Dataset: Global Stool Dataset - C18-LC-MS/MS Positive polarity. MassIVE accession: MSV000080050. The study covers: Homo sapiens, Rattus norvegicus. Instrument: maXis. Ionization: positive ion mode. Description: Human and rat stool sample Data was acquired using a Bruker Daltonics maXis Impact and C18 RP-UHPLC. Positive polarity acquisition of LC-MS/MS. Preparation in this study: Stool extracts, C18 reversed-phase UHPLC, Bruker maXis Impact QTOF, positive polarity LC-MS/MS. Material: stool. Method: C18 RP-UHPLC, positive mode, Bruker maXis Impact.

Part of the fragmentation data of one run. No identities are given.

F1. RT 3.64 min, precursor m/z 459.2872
102.058 0.26 | 117.068 0.19 | 119.050 0.22 | 120.084 0.33 | 129.103 0.23 |
131.084 0.20 | 136.077 0.61 | 136.114 0.22 | 156.103 0.20 | 162.090 0.18 |
163.108 0.22 | 172.115 0.21 | 173.084 0.19 | 173.129 0.19 | 178.089 1.00 |
180.101 0.24 | 183.112 0.21 | 185.101 0.18 | 185.167 0.18 | 189.092 0.19 |
197.132 0.29 | 201.124 0.92 | 210.099 0.17 | 215.140 0.70 | 217.049 0.18 |
217.085 0.23 | 229.123 0.48 | 229.150 0.19 | 230.127 0.19 | 231.171 0.25 |
243.135 0.17 | 244.121 0.19 | 247.114 0.27 | 441.137 0.18 | 457.209 0.27 |
457.242 0.17

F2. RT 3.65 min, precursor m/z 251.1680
105.072 0.12 | 107.088 0.14 | 115.004 0.13 | 115.057 0.14 | 131.064 0.09 |
131.088 0.15 | 134.063 0.14 | 134.101 0.10 | 135.092 0.16 | 144.085 0.15 |
146.082 0.11 | 147.055 0.10 | 147.093 0.77 | 148.098 0.14 | 151.072 0.13 |
160.066 0.09 | 160.104 0.22 | 161.064 0.10 | 161.109 0.55 | 162.060 0.12 |
162.115 0.12 | 165.105 0.25 | 174.099 0.09 | 175.087 0.19 | 177.030 0.13 |
177.078 0.10 | 187.098 0.14 | 189.104 0.10 | 193.095 0.20 | 205.128 0.15 |
206.041 0.13 | 207.116 0.37 | 208.118 0.10 | 209.134 0.12 | 217.110 0.16 |
235.110 1.00

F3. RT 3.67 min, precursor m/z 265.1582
103.056 0.23 | 105.072 0.50 | 107.087 0.28 | 117.070 0.20 | 119.087 0.64 |
120.083 1.00 | 121.069 0.21 | 121.084 0.15 | 121.103 0.25 | 131.089 0.32 |
133.104 0.27 | 135.083 0.25 | 143.086 0.16 | 145.064 0.16 | 145.103 0.41 |
147.083 0.26 | 147.119 0.48 | 149.098 0.36 | 151.078 0.14 | 156.097 0.17 |
157.104 0.25 | 159.119 0.24 | 161.099 0.22 | 161.134 0.31 | 163.115 0.19 |
166.089 0.21 | 171.119 0.24 | 173.134 0.15 | 174.101 0.15 | 175.115 0.15 |
185.135 0.17 | 187.115 0.13 | 189.131 0.24 | 201.124 0.14 | 203.144 0.24 |
205.127 0.13

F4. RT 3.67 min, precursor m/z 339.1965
126.093 0.09 | 136.077 0.19 | 137.084 0.04 | 151.076 0.08 | 164.073 0.08 |
165.057 0.05 | 182.082 0.06 | 194.121 0.04 | 196.099 1.00 | 197.083 0.33 |
229.158 0.04

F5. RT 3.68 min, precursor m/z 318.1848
117.060 0.04 | 130.068 0.17 | 131.072 0.04 | 132.082 0.50 | 142.067 0.11 |
143.074 0.05 | 144.084 0.30 | 145.084 0.08 | 159.094 1.00 | 160.095 0.14 |
164.071 0.06 | 170.062 0.30 | 171.064 0.06 | 187.087 0.05 | 188.072 0.08 |
301.158 0.05

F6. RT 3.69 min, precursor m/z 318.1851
115.054 0.04 | 117.058 0.08 | 118.066 0.06 | 130.066 0.24 | 132.083 0.54 |
136.077 0.08 | 141.103 0.04 | 142.067 0.17 | 143.077 0.05 | 144.082 0.39 |
145.084 0.06 | 146.063 0.12 | 159.094 1.00 | 160.096 0.17 | 164.075 0.07 |
170.062 0.26 | 187.088 0.05 | 188.072 0.13 | 301.159 0.07 | 316.117 0.04

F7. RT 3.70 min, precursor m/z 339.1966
105.070 0.08 | 110.071 0.11 | 120.081 0.12 | 126.092 0.11 | 132.082 0.07 |
134.098 0.16 | 136.077 0.21 | 137.062 0.07 | 138.093 0.08 | 151.078 0.11 |
156.080 0.07 | 162.093 0.16 | 167.016 0.08 | 167.092 0.07 | 180.108 0.09 |
182.082 0.10 | 183.152 0.08 | 187.083 0.09 | 189.037 0.10 | 191.087 0.08 |
194.117 0.10 | 196.099 1.00 | 197.083 0.39 | 197.133 0.07 | 218.118 0.09 |
229.156 0.14 | 235.044 0.09 | 237.057 0.09 | 239.116 0.14 | 253.055 0.07 |
267.111 0.14 | 281.048 0.08 | 282.054 0.07 | 303.140 0.07 | 320.140 0.10 |
322.120 0.09

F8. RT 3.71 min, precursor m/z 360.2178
105.071 0.12 | 116.071 0.12 | 120.083 0.25 | 122.065 0.12 | 130.086 0.12 |
132.101 0.20 | 137.064 0.16 | 139.040 0.20 | 141.074 0.11 | 141.105 0.42 |
155.121 0.16 | 156.102 0.18 | 157.102 0.13 | 159.088 0.15 | 160.078 0.11 |
167.081 0.11 | 170.062 0.24 | 180.104 0.22 | 183.114 0.19 | 184.104 0.16 |
187.082 0.17 | 187.103 0.12 | 197.126 0.14 | 200.069 0.12 | 201.125 1.00 |
215.057 0.11 | 215.142 0.15 | 229.122 0.14 | 230.127 0.12 | 244.115 0.12 |
258.118 0.16 | 269.100 0.12 | 278.152 0.12 | 299.053 0.13 | 345.181 0.12 |
358.125 0.22

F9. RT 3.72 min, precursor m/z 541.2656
162.092 0.05 | 229.155 0.06 | 332.227 0.11 | 333.231 0.05 | 397.290 0.14 |
415.301 0.36 | 416.302 0.10 | 443.298 0.07 | 461.307 1.00 | 462.311 0.29 |
463.311 0.04 | 495.259 0.07 | 541.265 0.26

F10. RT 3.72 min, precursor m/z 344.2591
96.045 0.05 | 110.071 0.05 | 120.080 0.06 | 132.103 0.16 | 133.030 0.04 |
133.079 0.05 | 136.077 0.06 | 138.053 0.04 | 157.071 0.05 | 163.118 0.06 |
164.116 0.05 | 170.119 0.04 | 173.099 0.05 | 175.079 0.04 | 176.074 0.05 |
178.085 0.05 | 183.147 0.07 | 185.167 1.00 | 186.169 0.11 | 187.148 0.15 |
191.033 0.05 | 199.184 0.08 | 213.107 0.04 | 213.161 0.18 | 229.158 0.07 |
230.092 0.06 | 231.171 0.20 | 239.073 0.04 | 241.102 0.05 | 245.188 0.10 |
257.135 0.05 | 267.067 0.09 | 273.106 0.05 | 326.157 0.05 | 328.145 0.05 |
342.147 0.05

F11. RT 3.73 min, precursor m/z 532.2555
97.030 0.05 | 120.084 0.05 | 126.057 0.07 | 133.035 0.06 | 136.079 0.08 |
152.071 0.06 | 163.116 0.05 | 164.071 0.06 | 166.088 0.05 | 173.128 0.09 |
180.106 0.09 | 187.067 0.07 | 187.112 0.13 | 201.127 0.08 | 203.100 0.05 |
215.106 0.06 | 215.143 0.08 | 217.121 0.07 | 224.139 0.07 | 229.127 0.07 |
229.158 0.08 | 239.139 0.07 | 243.134 0.07 | 256.166 0.08 | 265.115 0.06 |
284.159 0.05 | 287.203 0.05 | 288.082 0.07 | 292.166 0.05 | 320.162 0.06 |
340.189 0.08 | 381.208 0.05 | 429.235 0.06 | 530.178 0.06 | 530.211 0.07 |
532.254 1.00

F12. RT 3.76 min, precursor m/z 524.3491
120.083 0.12 | 126.055 0.05 | 128.072 0.05 | 129.105 0.05 | 136.078 0.12 |
150.090 0.07 | 156.076 0.06 | 164.071 0.05 | 166.088 0.09 | 169.135 0.07 |
183.151 0.06 | 200.141 0.09 | 201.126 0.06 | 212.127 0.05 | 213.163 0.09 |
215.141 1.00 | 215.186 0.06 | 216.145 0.11 | 229.120 0.07 | 230.140 0.06 |
231.106 0.07 | 241.195 0.06 | 243.141 0.06 | 245.119 0.06 | 248.143 0.05 |
261.160 0.07 | 293.120 0.09 | 306.178 0.05 | 312.194 0.97 | 313.202 0.19 |
326.162 0.05 | 387.169 0.05 | 399.177 0.05 | 453.282 0.05 | 521.267 0.10 |
522.267 0.13

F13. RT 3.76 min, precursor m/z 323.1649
124.077 0.23 | 136.077 0.47 | 137.080 0.06 | 164.072 1.00 | 165.075 0.09 |
182.083 0.17

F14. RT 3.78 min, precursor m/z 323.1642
124.077 0.14 | 136.078 0.52 | 137.081 0.04 | 164.073 1.00 | 165.075 0.08 |
182.084 0.20

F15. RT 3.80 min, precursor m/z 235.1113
116.051 0.16 | 117.059 0.04 | 117.081 0.04 | 118.068 0.31 | 120.081 0.13 |
132.072 0.05 | 145.077 0.27 | 146.084 0.10 | 147.093 0.61 | 148.063 0.05 |
148.095 0.12 | 161.072 0.06 | 161.109 0.26 | 162.087 0.04 | 162.110 0.05 |
173.073 0.57 | 174.079 0.12 | 175.092 0.04 | 188.078 0.04 | 189.105 0.19 |
190.106 0.06 | 191.084 1.00 | 192.087 0.09 | 202.079 0.04 | 217.100 0.35 |
218.105 0.05 | 235.112 0.10

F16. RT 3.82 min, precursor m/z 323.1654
105.071 0.05 | 120.083 0.04 | 124.077 0.15 | 126.092 0.12 | 133.101 0.04 |
134.062 0.05 | 136.078 0.82 | 137.063 0.15 | 164.073 1.00 | 165.057 0.08 |
165.076 0.10 | 182.084 0.29 | 195.138 0.05 | 213.150 0.04

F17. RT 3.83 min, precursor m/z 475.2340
120.084 0.01 | 130.084 0.01 | 136.080 0.01 | 152.109 0.01 | 171.081 0.01 |
183.113 0.01 | 184.103 0.01 | 185.134 0.01 | 193.056 0.01 | 197.131 0.01 |
199.185 0.01 | 201.126 0.01 | 202.080 0.01 | 215.142 0.02 | 217.093 0.01 |
218.144 0.01 | 233.151 0.01 | 234.119 0.01 | 240.073 0.01 | 247.117 0.01 |
252.131 0.01 | 257.095 0.01 | 261.128 0.01 | 263.143 0.01 | 267.088 0.02 |
268.080 0.01 | 272.098 0.01 | 292.101 0.01 | 334.150 0.01 | 411.213 0.02 |
429.227 0.03 | 457.224 0.02 | 458.213 0.01 | 459.219 0.01 | 473.232 0.01 |
475.234 1.00

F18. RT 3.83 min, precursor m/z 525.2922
120.083 0.13 | 128.106 0.06 | 129.105 0.06 | 136.077 0.18 | 164.076 0.06 |
166.086 0.05 | 171.082 0.06 | 186.095 0.05 | 187.114 0.07 | 201.125 0.09 |
202.093 0.07 | 213.162 0.05 | 215.141 0.15 | 223.107 0.06 | 229.123 0.09 |
229.156 0.11 | 230.112 0.05 | 231.102 0.05 | 243.137 0.11 | 255.157 0.05 |
265.120 0.07 | 279.137 0.10 | 280.145 0.06 | 283.157 0.06 | 293.119 0.05 |
295.168 0.05 | 303.151 0.05 | 307.132 0.06 | 312.197 0.20 | 313.203 0.06 |
333.124 0.05 | 377.155 0.05 | 412.189 0.06 | 413.187 0.05 | 523.313 0.06 |
525.296 1.00

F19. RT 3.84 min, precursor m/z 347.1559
120.083 0.08 | 121.068 0.08 | 145.106 0.11 | 159.085 0.09 | 161.095 0.11 |
169.106 0.10 | 181.102 0.09 | 183.121 0.09 | 185.099 0.08 | 185.135 0.08 |
195.081 0.08 | 195.114 0.16 | 197.101 0.13 | 208.100 0.08 | 209.098 0.13 |
209.135 0.20 | 211.150 0.16 | 213.093 0.10 | 213.131 0.25 | 217.157 0.09 |
218.086 0.09 | 221.132 0.08 | 223.081 0.08 | 227.145 0.18 | 229.127 0.08 |
237.131 0.28 | 239.144 0.14 | 241.125 0.11 | 255.140 1.00 | 256.144 0.17 |
257.133 0.09 | 265.086 0.10 | 273.154 0.17 | 275.143 0.27 | 283.135 0.40 |
301.148 0.49

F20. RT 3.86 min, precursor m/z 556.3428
110.072 0.13 | 120.082 0.17 | 136.079 0.16 | 159.078 0.09 | 166.089 0.13 |
172.076 0.08 | 173.137 0.08 | 181.062 0.12 | 185.095 0.11 | 185.167 0.11 |
187.088 0.08 | 197.131 0.09 | 199.180 0.11 | 201.129 0.10 | 213.094 0.10 |
215.141 1.00 | 216.145 0.15 | 217.121 0.12 | 228.138 0.08 | 229.158 0.15 |
230.121 0.08 | 235.115 0.08 | 243.135 0.18 | 249.127 0.08 | 253.116 0.08 |
254.158 0.09 | 256.137 0.09 | 259.078 0.08 | 270.121 0.09 | 277.119 0.08 |
279.137 0.16 | 314.219 0.10 | 322.160 0.08 | 387.228 0.09 | 541.209 0.08 |
556.343 0.11

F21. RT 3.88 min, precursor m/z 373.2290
120.082 0.06 | 129.104 0.05 | 130.067 1.00 | 131.070 0.11 | 258.164 0.11 |
303.185 0.07 | 373.229 0.34

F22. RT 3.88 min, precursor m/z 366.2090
120.082 0.83 | 121.086 0.11 | 136.077 0.06 | 144.083 0.26 | 162.093 0.42 |
163.095 0.05 | 173.130 0.06 | 187.099 0.05 | 194.116 0.04 | 195.087 0.04 |
207.115 1.00 | 208.119 0.10 | 235.110 0.07 | 240.126 0.04 | 279.174 0.04

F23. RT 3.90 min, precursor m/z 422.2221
107.061 0.43 | 120.082 1.00 | 121.082 0.38 | 126.056 0.37 | 130.109 0.34 |
132.063 0.33 | 136.080 0.50 | 138.056 0.41 | 145.065 0.41 | 159.085 0.41 |
161.058 0.34 | 163.043 0.32 | 166.083 0.41 | 177.051 0.39 | 180.106 0.67 |
185.122 0.41 | 195.076 0.34 | 196.105 0.39 | 204.108 0.33 | 207.084 0.34 |
219.093 0.35 | 229.155 0.50 | 236.086 0.44 | 240.113 0.33 | 244.062 0.37 |
247.147 0.45 | 255.103 0.37 | 263.141 0.48 | 279.133 0.33 | 286.164 0.36 |
287.147 0.38 | 290.102 0.36 | 292.109 0.35 | 319.086 0.34 | 332.157 0.42 |
337.078 0.36

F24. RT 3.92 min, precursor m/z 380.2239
101.073 0.10 | 108.084 0.06 | 116.072 0.06 | 120.082 0.37 | 121.084 0.09 |
126.131 0.08 | 129.104 0.07 | 132.083 0.06 | 136.077 0.09 | 142.124 0.17 |
143.119 0.10 | 144.083 0.06 | 147.051 0.05 | 153.063 0.06 | 166.089 0.14 |
177.106 0.06 | 183.113 0.05 | 186.033 0.06 | 187.147 1.00 | 188.039 0.07 |
188.151 0.11 | 189.100 0.06 | 192.074 0.05 | 203.116 0.07 | 204.101 0.06 |
207.115 0.07 | 210.090 0.05 | 213.110 0.05 | 217.082 0.05 | 221.131 0.20 |
231.149 0.06 | 292.100 0.05 | 294.118 0.07 | 299.102 0.07 | 338.130 0.10 |
348.151 0.06

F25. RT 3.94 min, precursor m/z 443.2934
130.066 0.06 | 132.103 0.05 | 136.077 0.04 | 142.126 0.06 | 183.152 0.10 |
187.147 0.45 | 188.151 0.08 | 197.130 0.08 | 199.182 0.05 | 214.174 0.04 |
215.142 0.10 | 229.157 1.00 | 230.159 0.15 | 284.120 0.04

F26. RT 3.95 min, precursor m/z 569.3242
132.105 0.01 | 136.076 0.01 | 177.110 0.01 | 185.167 0.05 | 199.187 0.01 |
201.122 0.01 | 213.164 0.05 | 229.158 0.02 | 245.117 0.14 | 246.123 0.01 |
277.113 0.01 | 358.202 0.01 | 379.126 0.01 | 567.262 0.01 | 567.309 0.01 |
569.324 1.00

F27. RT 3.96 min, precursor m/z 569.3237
120.083 0.01 | 129.103 0.01 | 130.090 0.01 | 135.043 0.01 | 148.062 0.01 |
153.074 0.01 | 166.091 0.01 | 173.134 0.01 | 180.106 0.01 | 182.097 0.01 |
185.166 0.04 | 209.096 0.01 | 213.124 0.01 | 213.162 0.04 | 217.080 0.01 |
221.131 0.01 | 227.113 0.01 | 229.156 0.02 | 231.100 0.01 | 240.142 0.01 |
245.116 0.12 | 245.186 0.01 | 246.121 0.01 | 305.143 0.01 | 326.214 0.01 |
339.144 0.01 | 344.176 0.01 | 358.173 0.01 | 358.207 0.01 | 400.133 0.01 |
549.276 0.01 | 566.221 0.01 | 567.252 0.02 | 567.306 0.01 | 567.327 0.01 |
569.324 1.00

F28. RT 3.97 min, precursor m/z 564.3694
116.074 0.21 | 120.082 0.57 | 129.105 0.20 | 130.066 0.26 | 133.088 0.40 |
136.078 0.26 | 141.105 0.17 | 159.096 0.20 | 166.094 0.15 | 169.139 0.16 |
177.112 0.45 | 199.183 0.19 | 201.128 0.23 | 203.099 0.21 | 215.142 0.31 |
217.122 1.00 | 218.125 0.19 | 219.152 0.40 | 229.124 0.21 | 229.153 0.23 |
235.144 0.22 | 245.191 0.30 | 247.117 0.19 | 247.147 0.19 | 251.110 0.21 |
271.152 0.16 | 295.148 0.16 | 300.133 0.15 | 301.161 0.18 | 304.106 0.17 |
316.180 0.18 | 317.188 0.19 | 337.131 0.15 | 346.222 0.17 | 417.651 0.16 |
462.146 0.16

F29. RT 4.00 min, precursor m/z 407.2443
120.082 0.06 | 128.109 1.00 | 129.111 0.12 | 132.104 0.06 | 133.066 0.05 |
136.078 0.11 | 164.110 0.13 | 166.088 0.05 | 173.132 0.05 | 174.116 0.13 |
177.058 0.06 | 197.131 0.05 | 210.113 0.05 | 212.131 0.12 | 215.142 0.07 |
230.141 0.30 | 231.146 0.05 | 233.046 0.05 | 241.194 0.06 | 245.189 0.12 |
248.150 0.05 | 287.201 0.28 | 323.201 0.18 | 343.159 0.04 | 371.220 0.08

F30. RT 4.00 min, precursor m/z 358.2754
105.069 0.09 | 107.051 0.10 | 120.082 0.08 | 122.061 0.09 | 129.103 0.10 |
130.068 0.12 | 132.082 0.09 | 136.040 0.07 | 136.078 0.07 | 137.061 0.08 |
138.093 0.10 | 146.062 0.09 | 147.086 0.08 | 153.098 0.07 | 159.093 0.08 |
166.089 0.07 | 169.103 0.09 | 177.058 0.10 | 180.069 0.07 | 180.103 0.08 |
186.104 0.07 | 199.089 0.10 | 199.183 1.00 | 201.127 0.07 | 226.102 0.07 |
227.178 0.10 | 228.126 0.08 | 232.089 0.07 | 233.123 0.08 | 235.087 0.07 |
244.166 0.09 | 245.190 0.31 | 250.120 0.07 | 270.121 0.07 | 285.128 0.08 |
311.115 0.07
